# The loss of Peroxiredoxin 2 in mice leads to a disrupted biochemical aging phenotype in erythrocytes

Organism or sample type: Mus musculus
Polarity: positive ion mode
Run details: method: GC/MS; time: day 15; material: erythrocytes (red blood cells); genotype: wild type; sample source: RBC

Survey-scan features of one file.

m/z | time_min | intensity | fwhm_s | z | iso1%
97.0 | 16.89 | 6.9e4 | 2 | - | -
192.0 | 16.90 | 1.0e5 | 2 | - | -
285.2 | 16.90 | 6.0e4 | 2 | - | -
344.1 | 16.90 | 6.2e4 | 1 | - | -
117.1 | 16.90 | 6.1e4 | 4 | - | -
132.3 | 16.90 | 1.0e5 | 2 | - | -
194.2 | 16.90 | 6.4e4 | 4 | - | -
279.6 | 16.91 | 7.3e4 | 5 | - | -
326.0 | 16.91 | 7.2e4 | 7 | - | -
146.8 | 16.92 | 2.5e5 | 1 | - | -
329.1 | 16.92 | 6.1e4 | 1 | - | -
339.1 | 16.92 | 6.2e4 | 1 | - | -
221.2 | 16.93 | 2.0e5 | 2 | - | -
413.2 | 16.93 | 6.4e4 | 2 | - | -
325.3 | 16.93 | 1.1e5 | 3 | - | -
135.1 | 16.93 | 1.0e5 | 16 | - | -
264.5 | 16.93 | 6.3e4 | 2 | - | -
96.4 | 16.93 | 9.5e4 | 3 | - | -
145.1 | 16.93 | 8.1e4 | 2 | - | -
356.1 | 16.93 | 6.4e4 | 5 | - | -
129.3 | 16.94 | 7.0e4 | 1 | - | -
250.1 | 16.94 | 6.5e4 | 1 | - | -
95.8 | 16.94 | 1.7e5 | 3 | - | -
430.2 | 16.94 | 1.0e5 | 2 | - | -
285.1 | 16.94 | 6.9e4 | 1 | - | -
118.4 | 16.94 | 5.9e4 | 2 | - | -
429.4 | 16.95 | 1.5e5 | 3 | - | -
149.1 | 16.95 | 9.5e4 | 2 | - | -
134.1 | 16.95 | 6.7e4 | 3 | - | -
117.3 | 16.95 | 6.8e4 | 1 | - | -
132.2 | 16.95 | 7.0e4 | 3 | - | -
204.8 | 16.96 | 9.2e4 | 3 | - | -
203.1 | 16.96 | 6.4e4 | 2 | - | -
95.3 | 16.96 | 6.2e4 | 1 | - | -
146.3 | 16.97 | 1.3e5 | 3 | - | -
165.0 | 16.97 | 6.5e4 | 2 | - | -
324.4 | 16.97 | 6.7e4 | 4 | - | -
278.7 | 16.98 | 6.7e4 | 1 | - | -
197.3 | 16.98 | 8.4e4 | 1 | 1 | 18
223.0 | 16.98 | 7.2e4 | 2 | - | -
264.9 | 16.98 | 7.0e4 | 2 | - | -
219.0 | 16.98 | 6.9e4 | 2 | - | -
131.1 | 16.98 | 6.8e4 | 4 | - | -
220.6 | 16.99 | 8.0e4 | 2 | - | -
266.2 | 17.00 | 6.0e4 | 4 | - | -
179.1 | 17.00 | 6.0e4 | 2 | - | -
340.1 | 17.00 | 1.3e5 | 1 | - | -
322.9 | 17.00 | 7.0e4 | 1 | - | -
204.4 | 17.01 | 9.1e4 | 3 | - | -
222.2 | 17.01 | 7.4e4 | 1 | - | -
205.9 | 17.01 | 2.0e5 | 4 | - | -
249.0 | 17.01 | 1.0e5 | 5 | - | -
132.6 | 17.01 | 8.4e4 | 2 | - | -
190.6 | 17.02 | 1.6e5 | 3 | - | -
328.0 | 17.02 | 6.4e4 | 4 | - | -
72.3 | 17.02 | 2.8e5 | 1 | - | -
343.3 | 17.02 | 8.5e4 | 1 | - | -
326.2 | 17.02 | 1.1e5 | 3 | - | -
205.0 | 17.03 | 1.5e5 | 4 | - | -
96.7 | 17.03 | 9.8e4 | 3 | - | -
250.2 | 17.03 | 6.7e4 | 1 | - | -
119.2 | 17.03 | 7.5e4 | 2 | - | -
280.6 | 17.04 | 2.1e5 | 2 | - | -
149.1 | 17.04 | 9.3e4 | 3 | - | -
342.9 | 17.04 | 6.4e4 | 3 | - | -
328.1 | 17.05 | 6.4e4 | 1 | - | -
252.6 | 17.05 | 5.9e4 | 1 | - | -
249.1 | 17.05 | 9.0e4 | 4 | - | -
81.2 | 17.05 | 7.8e4 | 2 | - | -
503.2 | 17.05 | 7.5e4 | 2 | - | -
325.1 | 17.05 | 1.8e5 | 5 | - | -
118.9 | 17.05 | 9.9e4 | 1 | - | -
77.0 | 17.05 | 7.3e4 | 4 | - | -
222.2 | 17.06 | 6.4e4 | 1 | - | -
327.0 | 17.06 | 1.7e5 | 13 | - | -
279.9 | 17.07 | 7.4e4 | 1 | - | -
131.2 | 17.07 | 7.9e4 | 2 | - | -
204.1 | 17.07 | 9.1e4 | 1 | - | -
325.9 | 17.07 | 7.7e4 | 3 | - | -
78.1 | 17.07 | 7.1e4 | 3 | - | -
145.2 | 17.08 | 7.3e4 | 2 | - | -
284.0 | 17.09 | 6.6e4 | 1 | 1 | 30
205.3 | 17.09 | 1.5e5 | 2 | - | -
134.3 | 17.09 | 6.6e4 | 3 | - | -
190.3 | 17.10 | 1.0e5 | 2 | - | -
194.1 | 17.10 | 6.8e4 | 3 | - | -
89.0 | 17.10 | 6.0e4 | 2 | - | -
72.1 | 17.10 | 1.2e5 | 3 | - | -
132.4 | 17.10 | 9.1e4 | 3 | - | -
148.1 | 17.10 | 1.4e5 | 4 | - | -
97.1 | 17.12 | 8.0e4 | 4 | - | -
131.0 | 17.12 | 6.4e4 | 2 | - | -
428.8 | 17.12 | 1.3e5 | 2 | - | -
133.4 | 17.12 | 1.2e5 | 1 | - | -
146.2 | 17.12 | 9.7e4 | 2 | - | -
163.1 | 17.12 | 9.0e4 | 1 | - | -
119.2 | 17.12 | 6.5e4 | 1 | - | -
328.1 | 17.12 | 6.2e4 | 3 | - | -
311.2 | 17.12 | 6.1e4 | 3 | - | -
179.1 | 17.12 | 6.0e4 | 1 | - | -
204.9 | 17.12 | 1.3e5 | 2 | - | -
203.4 | 17.12 | 9.2e4 | 1 | - | -
269.1 | 17.12 | 7.0e4 | 2 | - | -
265.1 | 17.13 | 1.4e5 | 4 | - | -
177.1 | 17.13 | 1.1e5 | 5 | 1 | 20
76.5 | 17.13 | 5.9e4 | 4 | - | -
415.1 | 17.13 | 1.1e5 | 3 | 1 | 32
135.3 | 17.13 | 9.5e4 | 4 | - | -
249.0 | 17.14 | 1.1e5 | 2 | - | -
280.1 | 17.14 | 1.0e5 | 4 | - | -
268.1 | 17.14 | 6.0e4 | 3 | - | -
145.7 | 17.14 | 6.3e4 | 2 | - | -
96.3 | 17.15 | 1.5e5 | 1 | - | -
129.1 | 17.15 | 7.6e4 | 1 | - | -
69.3 | 17.15 | 6.0e4 | 2 | - | -
221.3 | 17.15 | 1.2e5 | 1 | - | -
97.1 | 17.15 | 7.0e4 | 1 | - | -
489.4 | 17.16 | 7.5e4 | 2 | 1 | 43
55.1 | 17.16 | 6.7e4 | 5 | - | -
192.1 | 17.16 | 1.5e5 | 5 | - | -
190.3 | 17.16 | 8.2e4 | 3 | - | -
222.1 | 17.17 | 7.6e4 | 6 | - | -
195.1 | 17.17 | 6.4e4 | 1 | - | -
343.3 | 17.17 | 6.7e4 | 2 | - | -
72.2 | 17.17 | 1.5e5 | 1 | - | -
431.3 | 17.17 | 7.1e4 | 2 | - | -
203.4 | 17.17 | 6.4e4 | 1 | - | -
197.2 | 17.17 | 6.2e4 | 4 | - | -
96.7 | 17.18 | 6.6e4 | 1 | - | -
401.2 | 17.18 | 6.0e4 | 1 | - | -
194.2 | 17.19 | 7.6e4 | 2 | - | -
135.2 | 17.19 | 9.3e4 | 2 | - | -
119.2 | 17.19 | 9.2e4 | 2 | - | -
195.1 | 17.19 | 6.0e4 | 2 | - | -
356.2 | 17.20 | 9.5e4 | 2 | - | -
339.3 | 17.21 | 8.6e4 | 1 | - | -
205.9 | 17.21 | 2.3e5 | 9 | - | -
280.4 | 17.22 | 2.1e5 | 3 | - | -
116.9 | 17.22 | 6.6e4 | 3 | - | -
204.9 | 17.22 | 9.1e4 | 4 | - | -
266.1 | 17.22 | 6.8e4 | 5 | - | -
279.9 | 17.22 | 8.0e4 | 2 | - | -
430.2 | 17.23 | 8.6e4 | 2 | - | -
135.0 | 17.23 | 8.4e4 | 5 | - | -
97.1 | 17.23 | 7.5e4 | 2 | - | -
399.1 | 17.23 | 6.6e4 | 6 | - | -
72.1 | 17.23 | 1.5e5 | 2 | - | -
325.9 | 17.23 | 9.3e4 | 2 | - | -
357.2 | 17.23 | 8.3e4 | 2 | - | -
268.2 | 17.23 | 6.8e4 | 3 | - | -
239.2 | 17.24 | 6.8e4 | 1 | - | -
343.1 | 17.24 | 1.5e5 | 2 | 1 | 25
131.2 | 17.25 | 8.9e4 | 5 | - | -
237.2 | 17.25 | 6.5e4 | 1 | - | -
205.3 | 17.26 | 1.4e5 | 4 | - | -
326.6 | 17.26 | 1.1e5 | 2 | - | -
130.0 | 17.26 | 6.1e4 | 2 | - | -
190.5 | 17.27 | 1.3e5 | 1 | - | -
163.0 | 17.27 | 7.2e4 | 1 | - | -
239.1 | 17.27 | 6.8e4 | 1 | - | -
340.4 | 17.27 | 1.3e5 | 1 | - | -
203.4 | 17.27 | 6.9e4 | 1 | - | -
431.2 | 17.27 | 7.7e4 | 1 | - | -
146.7 | 17.28 | 1.8e5 | 2 | - | -
251.0 | 17.28 | 1.0e5 | 2 | - | -
266.8 | 17.28 | 9.5e4 | 3 | - | -
280.5 | 17.29 | 1.8e5 | 3 | - | -
96.5 | 17.29 | 9.7e4 | 1 | - | -
134.1 | 17.29 | 6.1e4 | 1 | - | -
253.1 | 17.30 | 8.9e4 | 2 | - | -
146.1 | 17.30 | 6.9e4 | 2 | - | -
415.8 | 17.30 | 6.3e4 | 1 | - | -
194.1 | 17.30 | 7.9e4 | 1 | - | -
204.4 | 17.31 | 7.7e4 | 2 | - | -
132.5 | 17.31 | 1.1e5 | 2 | - | -
103.1 | 17.31 | 6.6e4 | 3 | - | -
115.4 | 17.32 | 7.7e4 | 2 | - | -
357.1 | 17.32 | 5.9e4 | 3 | - | -
250.1 | 17.32 | 6.3e4 | 2 | - | -
328.1 | 17.32 | 6.1e4 | 3 | - | -
149.0 | 17.33 | 1.3e5 | 1 | - | -
430.1 | 17.33 | 1.0e5 | 3 | - | -
115.0 | 17.33 | 8.1e4 | 1 | - | -
293.2 | 17.33 | 6.9e4 | 1 | - | -
327.1 | 17.34 | 2.0e5 | 6 | - | -
220.2 | 17.34 | 6.5e4 | 1 | - | -
266.8 | 17.34 | 1.1e5 | 1 | - | -
415.1 | 17.34 | 8.9e4 | 8 | - | -
253.1 | 17.34 | 6.8e4 | 3 | - | -
96.1 | 17.34 | 2.5e5 | 13 | - | -
249.1 | 17.34 | 1.0e5 | 4 | - | -
325.9 | 17.34 | 8.2e4 | 1 | - | -
134.0 | 17.34 | 7.1e4 | 6 | - | -
220.7 | 17.35 | 7.1e4 | 1 | - | -
339.0 | 17.35 | 6.2e4 | 4 | - | -
161.0 | 17.35 | 6.7e4 | 2 | - | -
144.9 | 17.35 | 6.4e4 | 4 | - | -
340.5 | 17.36 | 1.2e5 | 1 | - | -
266.2 | 17.36 | 7.8e4 | 2 | - | -
326.1 | 17.36 | 7.1e4 | 2 | - | -
